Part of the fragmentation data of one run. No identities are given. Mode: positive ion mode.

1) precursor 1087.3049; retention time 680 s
(89.0618,3%)
(133.0876,11%)
(165.0932,3%)
(177.1155,5%)
(195.1243,3%)
(245.2306,6%)
(263.2409,10%)
(283.1793,4%)
(307.2669,100%)
(308.2706,19%)
(309.2805,8%)
(877.5054,4%)
(1083.7809,12%)
(1084.2853,15%)
(1084.7896,11%)
(1085.2844,5%)
(1085.7805,3%)

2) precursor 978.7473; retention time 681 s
(133.0880,8%)
(165.0932,10%)
(177.1140,4%)
(191.1412,5%)
(245.2293,8%)
(263.2394,13%)
(307.2669,100%)
(308.2702,27%)
(309.2826,23%)
(310.2880,3%)
(787.5347,4%)
(975.6876,5%)
(976.0212,12%)
(976.3589,10%)
(976.6852,5%)

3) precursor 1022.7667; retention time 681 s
(133.0861,7%)
(165.0937,8%)
(245.2307,6%)
(263.2403,7%)
(307.2675,100%)
(308.2709,21%)
(309.2810,13%)
(919.6050,4%)
(1019.7173,7%)
(1020.0476,11%)
(1020.3887,13%)
(1020.7221,8%)
(1021.0501,4%)

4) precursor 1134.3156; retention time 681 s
(89.0629,4%)
(133.0882,12%)
(177.1154,5%)
(195.1254,3%)
(239.1516,3%)
(245.2295,7%)
(263.2410,11%)
(307.2677,100%)
(308.2717,25%)
(309.2817,6%)
(351.2933,4%)
(457.3615,3%)
(965.5624,4%)
(1132.3359,4%)
(1132.8038,5%)
(1134.3120,48%)

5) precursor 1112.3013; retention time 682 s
(89.0619,4%)
(133.0884,8%)
(165.0937,4%)
(177.1150,8%)
(245.2296,5%)
(263.2416,11%)
(283.1785,4%)
(307.2669,100%)
(308.2710,24%)
(309.2805,8%)
(311.2981,4%)
(614.4024,4%)
(921.5356,5%)
(1108.1073,6%)
(1108.4344,7%)
(1108.7772,7%)
(1109.1039,4%)
(1109.4353,3%)
(1109.8232,4%)
(1110.7914,6%)
(1112.2991,52%)

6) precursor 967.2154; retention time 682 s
(133.0895,7%)
(165.0934,15%)
(166.0947,4%)
(177.1138,6%)
(191.1416,10%)
(195.1266,3%)
(245.2283,6%)
(263.2404,7%)
(283.2673,4%)
(307.2667,100%)
(308.2717,24%)
(309.2834,14%)
(310.2874,3%)
(351.2935,4%)
(745.4264,6%)
(746.4263,4%)
(963.6349,3%)
(964.1417,5%)
(964.6628,4%)
(964.9894,6%)
(965.3301,3%)
(965.6816,6%)
(967.2087,34%)

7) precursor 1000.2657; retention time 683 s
(89.0628,3%)
(133.0875,8%)
(165.0936,9%)
(177.1153,3%)
(195.1262,3%)
(239.1545,4%)
(245.2305,7%)
(263.2399,8%)
(264.2461,3%)
(307.2669,100%)
(308.2708,21%)
(309.2819,11%)
(310.2862,3%)

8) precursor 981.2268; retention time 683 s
(133.0872,7%)
(165.0936,8%)
(177.1135,3%)
(191.1421,4%)
(245.2293,7%)
(263.2401,10%)
(307.2678,100%)
(308.2712,18%)
(309.2816,21%)
(310.2841,7%)
(978.7006,10%)
(979.1946,6%)
(979.7134,28%)
(981.2272,42%)

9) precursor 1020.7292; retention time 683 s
(133.0881,9%)
(165.0921,7%)
(177.1147,4%)
(191.1418,4%)
(245.2289,6%)
(263.2415,10%)
(307.2672,100%)
(308.2705,21%)
(309.2816,15%)
(310.2863,4%)
(351.2969,4%)
(1020.7202,9%)

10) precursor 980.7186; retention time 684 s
(133.0883,13%)
(165.0932,10%)
(177.1127,4%)
(191.1421,4%)
(195.1260,3%)
(245.2283,8%)
(263.2401,12%)
(283.2664,4%)
(307.2671,100%)
(308.2703,28%)
(309.2810,25%)
(310.2852,6%)
(613.3450,3%)
(976.6929,3%)
(978.6996,7%)
(979.1962,12%)
(980.7233,47%)

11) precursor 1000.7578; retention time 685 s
(133.0893,7%)
(165.0934,11%)
(177.1134,3%)
(245.2292,7%)
(263.2426,8%)
(307.2672,100%)
(308.2697,21%)
(309.2838,16%)
(310.2854,4%)
(875.5817,4%)

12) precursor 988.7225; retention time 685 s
(89.0619,3%)
(133.0874,7%)
(165.0945,7%)
(245.2289,6%)
(263.2400,13%)
(283.2663,4%)
(289.2531,3%)
(307.2680,100%)
(308.2703,23%)
(309.2805,10%)
(789.4543,3%)
(985.6464,8%)
(986.1479,10%)
(986.6527,9%)
(988.7209,17%)

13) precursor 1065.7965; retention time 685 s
(133.0888,8%)
(165.0932,4%)
(195.1269,3%)
(245.2293,7%)
(263.2393,9%)
(307.2676,100%)
(308.2717,18%)
(309.2773,4%)
(833.4807,4%)
(1062.2743,8%)
(1062.7827,5%)
(1063.2776,3%)
(1063.7433,7%)
(1064.0767,13%)

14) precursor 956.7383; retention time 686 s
(89.0615,4%)
(133.0880,11%)
(165.0931,31%)
(165.1667,4%)
(175.1504,4%)
(177.1137,3%)
(191.1412,19%)
(192.1448,5%)
(239.1522,5%)
(245.2281,9%)
(263.2407,15%)
(307.2663,100%)
(308.2709,26%)
(309.2820,32%)
(310.2872,9%)
(311.2996,3%)
(743.5049,3%)

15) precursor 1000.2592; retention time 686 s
(89.0618,4%)
(133.0892,10%)
(165.0926,9%)
(195.1261,4%)
(245.2299,6%)
(263.2399,9%)
(307.2661,100%)
(308.2703,23%)
(309.2819,13%)

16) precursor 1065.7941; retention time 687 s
(89.0621,4%)
(133.0889,9%)
(165.0933,4%)
(177.1153,4%)
(239.1514,3%)
(245.2287,6%)
(263.2385,11%)
(307.2672,100%)
(308.2702,22%)
(309.2795,5%)
(1051.6930,5%)
(1061.7699,4%)
(1062.2721,8%)
(1062.7766,6%)
(1063.7439,7%)
(1064.0781,16%)

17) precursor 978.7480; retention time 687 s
(133.0888,9%)
(165.0932,13%)
(177.1152,4%)
(195.1250,4%)
(245.2296,5%)
(263.2395,9%)
(264.2438,4%)
(307.2675,100%)
(308.2711,23%)
(309.2820,20%)
(310.2860,3%)
(975.6886,6%)
(976.0240,9%)
(976.3591,8%)
(976.6860,4%)
(977.0267,4%)

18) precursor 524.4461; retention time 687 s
(88.0779,5%)
(165.0933,99%)
(166.0964,11%)
(191.1417,100%)
(192.1457,12%)
(205.1239,4%)
(522.6046,35%)

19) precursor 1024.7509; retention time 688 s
(133.0894,5%)
(165.0940,8%)
(177.1142,4%)
(195.1269,3%)
(245.2300,4%)
(263.2398,8%)
(307.2674,100%)
(308.2709,19%)
(309.2805,11%)
(310.2897,4%)
(919.6080,5%)
(1020.7182,6%)
(1021.0560,5%)
(1021.3925,3%)
(1022.7197,9%)
(1023.2277,11%)
(1024.7490,51%)

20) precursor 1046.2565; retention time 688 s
(89.0607,4%)
(133.0878,8%)
(165.0913,5%)
(177.1132,3%)
(191.1430,4%)
(245.2300,8%)
(263.2417,12%)
(307.2673,100%)
(308.2709,21%)
(309.2793,5%)
(1007.6639,4%)
(1043.7401,4%)
(1044.7455,9%)
(1046.2561,28%)

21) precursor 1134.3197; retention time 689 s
(89.0631,3%)
(123.1179,4%)
(133.0883,8%)
(245.2280,7%)
(263.2395,7%)
(307.2668,100%)
(308.2714,29%)
(309.2788,5%)
(965.5622,4%)
(1131.7798,4%)
(1132.3411,4%)
(1132.7872,5%)
(1134.3134,61%)

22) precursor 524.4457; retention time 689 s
(88.0782,5%)
(165.0934,99%)
(166.0968,11%)
(191.1416,100%)
(192.1450,11%)
(205.1262,3%)
(522.6039,30%)

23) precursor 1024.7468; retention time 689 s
(89.0613,3%)
(133.0874,6%)
(165.0936,8%)
(191.1427,4%)
(195.1238,4%)
(245.2269,5%)
(263.2398,11%)
(307.2679,100%)
(308.2709,25%)
(309.2801,12%)
(919.6138,4%)
(920.6073,4%)
(1020.7178,7%)
(1021.0493,4%)
(1022.7279,11%)
(1023.2290,13%)
(1024.7484,48%)

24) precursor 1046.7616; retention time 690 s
(89.0621,3%)
(133.0885,9%)
(165.0938,4%)
(191.1413,6%)
(195.1234,4%)
(239.1511,5%)
(245.2288,7%)
(263.2386,7%)
(307.2671,100%)
(308.2709,27%)
(309.2776,7%)
(1007.6570,4%)
(1043.3943,3%)
(1044.7468,12%)
(1045.2467,13%)
(1046.7617,38%)

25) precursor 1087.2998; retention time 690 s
(89.0615,3%)
(109.1021,3%)
(133.0882,12%)
(165.0921,5%)
(166.0934,3%)
(177.1166,4%)
(188.1087,3%)
(195.1253,4%)
(239.1505,4%)
(245.2274,7%)
(263.2407,13%)
(307.2671,100%)
(308.2709,23%)
(309.2768,5%)
(311.2997,3%)
(351.2938,3%)
(592.3939,4%)
(592.8907,3%)
(877.5081,9%)
(878.5117,4%)
(1083.7893,17%)
(1084.2821,20%)
(1084.7926,16%)
(1085.2894,10%)
(1085.7948,6%)

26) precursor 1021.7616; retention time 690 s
(89.0623,3%)
(133.0889,9%)
(165.0925,8%)
(191.1420,3%)
(195.1275,3%)
(245.2298,6%)
(263.2386,9%)
(307.2675,100%)
(308.2713,22%)
(309.2790,9%)
(919.6091,4%)
(1019.7127,11%)
(1020.0508,11%)

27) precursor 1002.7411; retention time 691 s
(133.0898,7%)
(165.0938,8%)
(177.1140,3%)
(239.1527,3%)
(245.2291,5%)
(263.2399,9%)
(307.2674,100%)
(308.2711,20%)
(309.2820,11%)
(787.0265,4%)
(1000.7059,10%)
(1001.2094,11%)
(1002.7393,55%)

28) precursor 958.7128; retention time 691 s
(133.0859,7%)
(165.0934,12%)
(177.1167,7%)
(191.1427,9%)
(245.2307,6%)
(263.2409,14%)
(264.2452,4%)
(307.2670,100%)
(308.2717,21%)
(309.2822,35%)
(310.2893,9%)
(311.2940,3%)
(351.2971,4%)
(569.3204,3%)
(745.4283,3%)
(956.6864,10%)
(957.0095,3%)
(957.1863,9%)
(958.7102,76%)

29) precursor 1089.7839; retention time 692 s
(133.0898,8%)
(177.1146,4%)
(245.2308,8%)
(263.2395,11%)
(264.2435,4%)
(307.2106,3%)
(307.2668,100%)
(308.2713,27%)
(309.2789,5%)
(351.2970,3%)
(592.3888,4%)
(877.5084,7%)
(1087.7692,4%)
(1089.7810,60%)

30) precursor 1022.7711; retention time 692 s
(133.0885,8%)
(165.0951,8%)
(166.0945,4%)
(177.1150,5%)
(191.1406,3%)
(245.2316,6%)
(263.2408,5%)
(307.2672,100%)
(308.2710,23%)
(309.2804,10%)
(919.6039,4%)
(1019.7133,10%)
(1020.0504,15%)
(1020.3801,11%)
(1020.7208,12%)
(1021.0551,5%)

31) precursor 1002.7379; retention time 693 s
(133.0886,7%)
(165.0949,5%)
(177.1128,4%)
(195.1252,4%)
(245.2299,5%)
(263.2408,8%)
(307.2672,100%)
(308.2716,21%)
(309.2820,10%)
(310.2865,4%)
(963.6268,4%)
(1000.7138,13%)
(1001.2098,15%)
(1002.7370,63%)

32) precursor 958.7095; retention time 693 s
(133.0882,10%)
(165.0935,17%)
(166.0968,3%)
(175.1445,3%)
(177.1153,4%)
(191.1406,12%)
(245.2291,8%)
(263.2405,14%)
(264.2448,3%)
(307.2667,100%)
(308.2695,19%)
(309.2820,33%)
(310.2853,5%)
(745.4233,3%)
(956.6768,9%)
(957.1821,10%)
(958.7125,84%)

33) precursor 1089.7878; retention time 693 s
(89.0616,3%)
(133.0872,6%)
(177.1150,5%)
(245.2287,6%)
(263.2391,11%)
(307.2664,100%)
(308.2701,22%)
(309.2788,6%)
(592.3900,3%)
(877.5137,7%)
(1087.7877,3%)
(1089.7850,54%)

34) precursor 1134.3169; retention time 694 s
(133.0886,9%)
(165.0929,3%)
(177.1162,4%)
(195.1250,3%)
(245.2299,8%)
(263.2424,12%)
(307.2675,100%)
(308.2718,24%)
(309.2792,5%)
(1131.4473,3%)
(1131.8147,4%)
(1132.8054,6%)
(1134.3125,58%)

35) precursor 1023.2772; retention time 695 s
(89.0622,3%)
(133.0889,8%)
(165.0932,11%)
(191.1433,4%)
(245.2304,9%)
(263.2411,7%)
(283.1785,3%)
(307.2668,100%)
(308.2706,22%)
(309.2821,11%)
(1019.7162,6%)
(1020.0478,17%)
(1020.3831,12%)
(1020.7167,12%)
(1021.0562,5%)
(1021.3913,3%)

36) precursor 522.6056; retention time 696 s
(88.0784,4%)
(148.1001,3%)
(165.0933,100%)
(166.0966,11%)
(191.1419,95%)
(192.1438,8%)
(205.1253,3%)
(522.6040,23%)

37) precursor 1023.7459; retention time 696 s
(89.0619,4%)
(133.0893,8%)
(165.0930,8%)
(177.1156,4%)
(191.1420,4%)
(195.1272,3%)
(245.2309,5%)
(263.2415,10%)
(307.2674,100%)
(308.2694,23%)
(309.2823,10%)
(919.6177,3%)
(963.6309,3%)
(1019.7107,5%)
(1020.0471,13%)
(1020.3870,15%)
(1020.7172,7%)
(1021.0526,4%)
(1021.3877,5%)
(1023.7461,33%)

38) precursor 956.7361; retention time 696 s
(133.0887,4%)
(165.0935,33%)
(177.1159,4%)
(191.1420,25%)
(245.2310,6%)
(263.2410,12%)
(307.2673,100%)
(308.2701,24%)
(309.2827,49%)
(310.2857,4%)
(619.5120,4%)
(669.4641,5%)
(742.9913,4%)
(743.5046,4%)
(810.0842,4%)

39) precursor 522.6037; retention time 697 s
(88.0783,4%)
(165.0936,100%)
(166.0968,10%)
(191.1418,85%)
(192.1447,9%)
(205.1254,4%)
(522.6039,20%)

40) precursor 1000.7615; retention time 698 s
(133.0885,6%)
(165.0942,10%)
(177.1159,3%)
(245.2293,6%)
(263.2399,7%)
(307.2674,100%)
(308.2711,21%)
(309.2804,13%)
(310.2847,3%)
(875.5782,4%)

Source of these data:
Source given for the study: food metagenome
Instrument: maXis
Method: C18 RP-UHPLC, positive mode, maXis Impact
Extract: ethanol
Material: Milk_cows_fluid_1_fat
Project: GFOP - Food - Plate8 normalLQ
MassIVE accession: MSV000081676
